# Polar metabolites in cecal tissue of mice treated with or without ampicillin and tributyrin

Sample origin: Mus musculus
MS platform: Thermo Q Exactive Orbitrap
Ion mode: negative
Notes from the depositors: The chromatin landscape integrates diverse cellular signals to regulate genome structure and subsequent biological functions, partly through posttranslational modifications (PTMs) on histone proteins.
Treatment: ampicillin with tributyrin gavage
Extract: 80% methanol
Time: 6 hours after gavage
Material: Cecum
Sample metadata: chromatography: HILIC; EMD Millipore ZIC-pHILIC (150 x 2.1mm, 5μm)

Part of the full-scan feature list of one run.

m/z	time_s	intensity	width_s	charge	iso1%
165.040	1076	5.7e5	29	-	-
147.030	1076	2.0e5	65	1	5
546.076	1077	1.1e5	16	2	41
554.063	1077	6.9e4	19	2	36
149.009	1078	4.5e5	17	1	4
289.068	1078	4.1e5	15	1	12
271.057	1078	3.1e5	15	1	11
118.051	1078	2.1e5	10	-	-
230.997	1078	1.5e5	17	-	-
136.007	1078	8.3e4	13	-	-
643.118	1079	1.7e5	15	1	26
164.957	1080	1.3e5	61	-	-
178.978	1080	7.8e4	88	-	-
107.036	1080	7.2e4	8	-	-
217.980	1080	5.7e4	15	-	-
246.992	1082	4.4e5	19	1	9
247.057	1082	2.1e5	15	1	11
229.047	1082	1.9e5	17	1	13
111.009	1082	1.4e5	15	-	-
190.036	1082	1.0e5	15	-	-
207.992	1082	7.7e4	13	-	-
259.013	1084	5.6e5	15	1	7
205.035	1084	1.1e5	17	-	-
338.066	1084	8.5e4	15	-	-
168.981	1086	5.3e5	13	1	4
497.115	1086	4.0e5	23	1	22
709.122	1088	9.2e4	11	1	24
456.136	1088	6.3e4	17	1	20
769.060	1088	6.1e4	9	-	-
166.975	1090	5.9e5	13	1	4
106.041	1090	2.9e5	9	-	-
588.076	1090	4.7e5	15	1	19
633.128	1090	2.6e5	13	1	24
671.084	1090	1.3e5	11	1	28
747.078	1090	1.3e5	11	1	34
118.051	1091	2.1e5	62	1	6
107.036	1091	1.2e5	6	-	-
353.005	1091	8.4e4	15	-	-
785.033	1092	1.4e5	11	1	31
709.040	1092	7.5e4	15	1	30
275.089	1093	9.0e4	9	-	-
261.073	1093	8.2e4	9	-	-
822.989	1094	6.7e4	13	1	36
195.051	1095	2.0e5	30	1	7
96.960	1095	1.1e5	5	-	-
667.064	1095	6.6e4	17	1	66
237.124	1097	2.2e5	44	1	12
307.151	1097	1.0e5	11	-	-
116.035	1097	8.0e4	253	-	-
482.961	1097	4.0e5	17	1	11
706.035	1097	8.4e4	11	2	58
124.007	1099	8.6e4	53	-	-
808.974	1099	9.9e4	17	1	40
170.021	1101	8.8e4	13	-	-
154.062	1101	7.1e4	23	-	-
553.165	1101	1.1e5	11	1	25
838.565	1101	6.4e4	7	-	-
591.175	1101	5.8e4	7	2	51
343.025	1102	3.2e5	9	-	-
324.047	1102	3.0e5	9	2	21
306.067	1102	1.3e5	17	-	-
344.023	1102	7.8e4	9	2	24
520.917	1103	8.0e4	19	-	-
554.124	1103	7.7e4	15	1	26
343.526	1104	5.8e4	9	-	-
342.017	1104	5.8e4	11	-	-
442.018	1108	5.8e4	19	1	11
98.956	1110	2.0e5	17	-	-
180.931	1110	2.0e5	27	-	-
118.931	1110	7.0e4	13	-	-
180.922	1112	3.1e5	13	-	-
302.839	1112	2.1e5	13	-	-
94.981	1112	7.6e4	61	-	-
128.911	1112	6.7e4	21	-	-
131.083	1114	2.4e5	23	-	-
129.007	1114	7.9e4	23	-	-
218.877	1114	6.2e4	13	-	-
236.861	1116	3.4e5	21	-	-
212.921	1116	3.1e5	21	-	-
296.882	1116	2.5e5	21	-	-
320.822	1116	2.1e5	17	-	-
182.910	1116	1.9e5	23	-	-
154.915	1116	1.0e5	21	-	-
322.821	1116	7.1e4	17	-	-
434.794	1116	7.1e4	15	-	-
125.979	1116	6.7e4	33	-	-
238.860	1116	6.5e4	23	-	-
267.875	1116	6.3e4	21	-	-
380.844	1116	5.8e4	19	-	-
488.746	1116	3.3e5	17	1	7
602.718	1116	2.4e5	19	1	8
572.707	1116	1.5e5	19	1	9
686.679	1116	1.1e5	17	1	9
544.713	1116	8.1e4	17	1	6
450.790	1116	6.4e4	17	-	-
656.669	1116	6.3e4	17	1	16
268.870	1118	4.0e5	21	-	-
139.976	1118	3.1e5	27	-	-
352.849	1118	2.3e5	19	1	6
72.994	1118	1.9e5	19	-	-
282.867	1118	1.3e5	25	-	-
198.905	1118	9.6e4	23	-	-
146.953	1118	5.9e4	25	-	-
518.756	1118	3.6e5	17	1	8
490.762	1118	2.5e5	17	1	6
460.751	1118	1.7e5	17	1	5
520.772	1118	1.7e5	17	1	7
458.735	1118	1.5e5	19	1	5
504.741	1118	1.3e5	17	1	6
542.697	1118	1.0e5	19	-	-
574.723	1118	1.0e5	19	1	7
464.805	1118	9.5e4	17	1	7
548.767	1118	7.8e4	17	1	9
588.702	1118	7.7e4	19	1	8
438.809	1118	6.6e4	19	1	8
270.886	1120	1.6e5	21	-	-
406.800	1120	8.0e4	17	-	-
118.931	1120	7.2e4	13	-	-
298.880	1120	5.6e4	21	-	-
518.816	1120	8.9e4	15	1	11
322.838	1122	4.8e5	19	-	-
106.041	1122	4.6e5	6	-	-
312.937	1122	3.1e5	17	-	-
72.970	1122	2.6e5	29	-	-
160.949	1122	2.1e5	27	-	-
352.831	1122	1.9e5	21	-	-
184.926	1122	1.6e5	25	-	-
324.836	1122	1.4e5	21	-	-
102.963	1122	1.4e5	27	-	-
228.976	1122	1.1e5	13	-	-
366.828	1122	9.4e4	21	-	-
404.784	1122	7.3e4	17	-	-
350.893	1122	5.9e4	17	-	-
556.733	1124	9.6e4	12	1	8
526.723	1124	7.4e4	12	-	-
670.705	1124	7.2e4	12	1	11
101.025	1125	2.7e5	308	-	-
364.870	1125	6.1e4	13	-	-
472.772	1126	2.1e5	12	1	5
502.783	1126	2.0e5	12	1	6
474.788	1126	1.7e5	12	1	6
586.744	1126	1.6e5	12	1	8
444.777	1126	1.4e5	12	-	-
442.761	1126	1.1e5	10	-	-
504.799	1126	1.0e5	12	-	-
448.832	1126	7.7e4	12	-	-
558.749	1126	7.5e4	10	1	7
532.793	1126	6.3e4	12	-	-
528.739	1126	5.7e4	12	-	-
334.859	1127	4.8e5	12	-	-
306.864	1127	3.6e5	13	-	-
280.908	1127	2.4e5	12	-	-
336.875	1127	1.9e5	12	-	-
304.849	1127	1.7e5	13	-	-
336.857	1127	1.3e5	12	-	-
390.826	1127	1.0e5	10	-	-
418.821	1127	6.4e4	12	-	-
388.810	1127	5.9e4	12	-	-
486.809	1128	2.2e5	10	1	7
570.770	1128	1.7e5	11	-	-
488.824	1128	1.1e5	10	1	7
540.760	1128	1.0e5	11	-	-
542.775	1128	9.2e4	10	1	9
510.749	1128	9.0e4	10	-	-
512.765	1128	8.8e4	10	-	-
654.732	1128	8.2e4	10	-	-
516.819	1128	8.1e4	10	-	-
572.768	1128	5.7e4	11	-	-
222.903	1129	5.7e5	13	-	-
252.913	1129	5.1e5	13	-	-
196.947	1129	3.6e5	15	-	-
220.887	1129	1.9e5	13	-	-
296.963	1129	1.6e5	13	-	-
348.896	1129	1.4e5	11	-	-
374.852	1129	1.1e5	8	-	-
224.901	1129	9.9e4	11	-	-
372.836	1129	9.9e4	11	-	-
402.847	1129	9.9e4	11	-	-
254.912	1129	6.4e4	12	-	-
456.798	1130	2.2e5	10	1	7
458.814	1130	2.0e5	10	1	5
554.796	1130	1.8e5	10	1	8
524.786	1130	1.2e5	10	-	-
526.801	1130	1.1e5	10	-	-
496.791	1130	1.0e5	10	-	-
638.758	1130	9.9e4	10	-	-
494.775	1130	8.8e4	10	-	-
318.885	1131	5.6e5	13	-	-
290.890	1131	4.6e5	11	-	-
320.901	1131	2.5e5	11	-	-
166.936	1131	2.4e5	15	-	-
128.980	1131	2.4e5	10	-	-
288.875	1131	2.1e5	13	-	-
138.942	1131	1.8e5	15	-	-
184.947	1131	8.4e4	13	-	-
320.883	1131	7.8e4	13	-	-
260.880	1131	6.4e4	10	-	-
440.824	1132	2.7e5	11	1	7
470.834	1132	2.6e5	11	1	7
442.839	1132	2.3e5	11	1	6
